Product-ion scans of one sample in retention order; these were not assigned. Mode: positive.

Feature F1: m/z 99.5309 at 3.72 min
<peaks>
79.018, 40;
81.045, 30;
81.070, 32;
82.029, 43;
82.065, 100;
83.013, 89;
83.049, 38;
83.086, 50;
88.004, 38
</peaks>

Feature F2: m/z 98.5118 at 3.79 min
<peaks>
77.999, 14;
81.045, 8;
81.070, 5;
82.065, 5;
87.004, 100;
90.948, 20;
96.009, 6
</peaks>

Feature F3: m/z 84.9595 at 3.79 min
<peaks>
84.960, 100;
85.028, 10;
85.040, 33;
85.047, 5;
85.076, 22;
85.084, 4
</peaks>

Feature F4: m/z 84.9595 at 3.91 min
<peaks>
84.960, 100;
85.040, 41;
85.048, 9;
85.076, 35;
85.084, 5
</peaks>

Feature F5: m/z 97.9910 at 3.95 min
<peaks>
77.999, 7;
81.016, 4;
87.004, 100;
90.948, 24;
96.009, 6
</peaks>

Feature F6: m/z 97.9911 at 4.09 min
<peaks>
85.968, 4;
87.004, 100;
90.948, 21;
96.009, 5
</peaks>

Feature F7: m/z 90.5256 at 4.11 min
<peaks>
79.018, 100;
88.004, 13;
88.023, 25
</peaks>

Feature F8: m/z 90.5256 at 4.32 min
<peaks>
77.985, 15;
79.018, 100;
88.023, 46
</peaks>

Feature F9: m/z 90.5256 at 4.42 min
<peaks>
79.018, 100;
81.980, 17;
88.023, 27
</peaks>

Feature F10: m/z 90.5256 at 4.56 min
<peaks>
79.018, 100;
88.004, 21
</peaks>

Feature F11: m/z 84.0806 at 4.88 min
<peaks>
84.044, 100;
84.081, 42
</peaks>

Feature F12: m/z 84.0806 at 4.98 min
<peaks>
84.044, 100;
84.055, 14;
84.081, 37
</peaks>

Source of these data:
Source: Homo sapiens
Mass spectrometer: Q Exactive
Material: tooth powder
Extract: methanol-water (1:1)
Method: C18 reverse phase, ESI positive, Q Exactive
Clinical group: no disease reported
Project: phase2 1000 teeth
